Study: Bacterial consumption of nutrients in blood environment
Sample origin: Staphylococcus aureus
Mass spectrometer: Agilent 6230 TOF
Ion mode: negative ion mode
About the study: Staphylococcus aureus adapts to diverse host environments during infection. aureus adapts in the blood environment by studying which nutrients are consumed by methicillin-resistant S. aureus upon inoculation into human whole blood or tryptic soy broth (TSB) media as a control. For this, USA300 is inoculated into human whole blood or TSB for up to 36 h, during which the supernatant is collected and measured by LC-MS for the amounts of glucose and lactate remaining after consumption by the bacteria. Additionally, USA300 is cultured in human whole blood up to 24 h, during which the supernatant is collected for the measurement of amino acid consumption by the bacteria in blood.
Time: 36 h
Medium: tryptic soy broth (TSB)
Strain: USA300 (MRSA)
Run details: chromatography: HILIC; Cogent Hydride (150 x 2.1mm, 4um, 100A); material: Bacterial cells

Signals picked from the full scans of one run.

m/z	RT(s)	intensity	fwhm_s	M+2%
188.987	45	2.9e5	5	-
217.016	45	2.0e5	5	-
203.000	45	1.8e5	5	-
237.984	46	1.0e6	7	12
187.006	46	8.6e5	6	-
112.936	46	1.7e5	8	-
305.069	47	2.2e5	6	-
184.957	47	5.9e4	6	-
126.951	48	1.2e6	8	9
1047.955	48	9.1e4	9	14
605.121	48	8.5e4	8	18
269.977	48	7.7e4	8	-
241.979	49	2.2e5	6	11
110.974	49	6.5e4	9	-
271.989	50	1.2e6	7	11
227.973	50	3.7e5	4	-
78.918	51	6.3e5	9	-
80.916	51	6.0e5	9	-
257.974	51	3.5e5	7	11
124.923	51	2.0e5	9	-
178.840	51	2.0e5	6	91
224.761	51	8.7e4	13	-
228.982	51	6.1e4	271	-
206.995	52	1.7e5	8	7
302.000	52	1.3e5	7	-
222.763	52	1.2e5	13	-
485.281	52	7.5e4	7	7
357.078	52	6.3e4	5	-
369.006	60	8.8e4	9	6
173.008	62	8.2e6	15	2
129.018	62	6.0e5	16	1
85.029	62	2.9e5	16	-
174.838	62	1.4e5	8	-
250.143	62	9.0e4	4	-
176.832	62	5.6e4	6	-
199.806	64	7.8e4	21	-
258.097	67	2.1e5	4	-
200.092	67	1.6e5	6	-
357.164	67	8.8e4	4	-
165.054	68	1.8e6	4	-
201.031	68	1.5e6	4	35
244.081	68	3.2e5	4	-
331.117	68	2.3e5	4	-
565.120	68	1.6e5	5	-
535.110	68	1.3e5	5	-
280.061	68	9.5e4	4	-
297.133	68	8.8e4	3	-
343.150	68	7.6e4	4	-
270.090	68	7.5e4	5	-
131.070	69	2.3e6	4	-
167.047	69	2.0e6	4	35
373.124	69	1.9e5	5	-
595.130	69	1.5e5	5	-
263.148	69	1.1e5	4	-
217.027	69	1.0e5	6	-
220.028	69	8.3e4	5	-
329.134	69	6.4e4	3	-
315.119	70	1.9e6	4	3
175.023	70	4.1e5	5	-
181.049	70	1.8e5	5	-
145.013	70	1.7e5	5	-
149.027	70	1.4e5	4	-
185.003	70	1.2e5	5	-
631.246	70	1.1e5	4	-
187.020	70	1.1e5	4	-
268.093	70	8.3e4	4	-
248.025	70	7.0e4	3	-
362.024	70	5.3e4	10	-
103.003	71	2.8e6	4	-
207.013	71	1.0e6	4	-
117.053	71	5.4e5	5	-
59.014	71	5.0e5	4	-
153.031	71	3.5e5	5	-
216.051	71	2.1e5	5	-
516.183	71	2.1e5	4	9
340.102	71	1.7e5	4	-
135.970	71	1.7e5	17	-
238.986	71	1.4e5	9	-
355.067	71	1.2e5	4	-
168.980	71	1.2e5	13	-
541.167	71	9.9e4	4	-
481.150	71	8.6e4	6	-
138.970	71	8.5e4	8	-
105.017	71	6.1e4	6	-
238.084	72	9.6e5	4	35
117.018	72	7.7e5	4	-
202.107	72	3.9e5	4	-
205.035	72	1.0e5	3	-
87.008	72	8.4e4	12	-
313.056	72	5.9e4	6	-
208.073	73	3.3e5	4	-
405.028	73	2.0e5	4	-
161.045	73	1.7e5	8	-
172.096	73	1.7e5	4	-
139.015	73	1.7e5	5	-
224.067	73	1.2e5	7	-
359.062	73	1.2e5	4	-
256.042	73	6.6e4	6	-
191.018	74	1.9e7	11	2
111.007	74	1.5e5	10	-
504.148	74	7.9e4	12	-
389.072	74	6.8e4	4	-
347.143	75	7.0e4	8	-
833.269	75	6.3e4	4	-
608.159	75	5.4e4	5	-
416.131	76	6.0e5	18	6
147.029	76	3.9e5	8	-
210.053	76	2.7e5	6	-
646.257	76	1.6e5	4	-
179.054	76	1.3e5	6	-
212.049	76	9.5e4	6	-
125.000	77	2.5e6	6	33
89.024	77	2.5e6	6	-
134.864	77	4.7e5	5	-
132.867	77	4.0e5	5	-
177.039	77	2.3e5	8	-
180.042	77	1.8e5	6	-
136.861	77	1.8e5	5	-
196.037	77	1.7e5	7	-
218.065	77	1.4e5	13	-
144.065	77	1.3e5	6	-
197.806	77	1.3e5	5	-
195.809	77	1.1e5	5	-
133.013	77	8.4e4	9	-
213.016	77	7.5e4	7	-
199.803	77	7.0e4	5	-
198.033	77	6.0e4	7	-
183.042	78	1.1e6	8	39
147.065	78	1.0e6	9	-
186.044	78	5.2e5	5	-
133.049	78	4.4e5	7	-
188.051	78	2.2e5	8	-
160.060	78	1.2e5	10	-
289.039	78	5.7e4	6	-
187.041	79	1.9e6	5	-
119.034	79	5.0e5	10	-
130.049	79	7.1e4	10	-
157.011	79	6.2e4	13	-
245.082	80	1.3e5	7	-
217.050	80	8.0e4	5	-
295.135	80	6.6e4	8	-
267.106	80	6.1e4	9	-
174.040	82	1.5e6	15	-
276.106	82	1.7e5	13	-
204.050	82	6.2e4	19	-
227.981	88	2.6e5	600	-
175.040	88	1.7e5	14	-
330.058	88	5.8e4	7	-
365.049	89	1.1e5	6	-
155.009	90	3.0e5	18	-
646.257	90	2.3e5	5	-
433.086	90	5.9e4	14	-
215.066	91	1.2e5	6	-
176.053	91	1.1e5	14	-
248.075	91	1.0e5	5	-
672.239	91	6.9e4	3	-
504.151	91	5.8e4	12	-
454.132	92	4.8e5	3	-
443.177	92	4.1e5	5	-
404.147	92	2.0e5	3	-
376.163	92	2.0e5	4	-
311.079	92	1.8e5	4	-
468.146	92	1.7e5	3	-
288.980	92	7.5e4	3	-
541.156	92	7.3e4	6	-
479.147	92	5.9e4	5	-
112.936	93	4.1e6	9	-
370.161	93	2.1e6	4	-
355.063	93	1.2e6	4	-
469.229	93	1.0e6	4	-
277.095	93	6.2e5	4	-
241.118	93	4.3e5	4	-
114.933	93	3.8e5	8	-
339.094	93	2.9e5	4	-
168.980	93	2.4e5	5	-
357.059	93	1.8e5	3	-
278.093	93	1.1e5	4	-
550.224	93	1.1e5	4	-
113.936	93	7.7e4	8	-
166.964	93	6.7e4	6	-
257.077	94	8.1e6	4	4
128.034	94	6.1e6	6	1
164.011	94	3.1e6	7	-
166.008	94	1.0e6	7	-
223.044	94	4.1e5	11	-
388.119	94	3.5e5	5	-
165.019	94	2.2e5	6	-
144.029	94	1.2e5	6	-
473.158	94	8.1e4	6	-
476.153	94	7.3e4	19	-
484.108	94	7.0e4	5	-
289.100	94	6.0e4	7	-
209.029	95	2.8e6	9	2
356.146	95	2.6e6	4	3
455.214	95	1.7e6	4	-
226.011	95	1.5e6	6	-
227.102	95	7.8e5	4	-
487.187	95	5.6e5	4	-
499.204	95	3.7e5	5	61
275.087	95	3.7e5	7	-
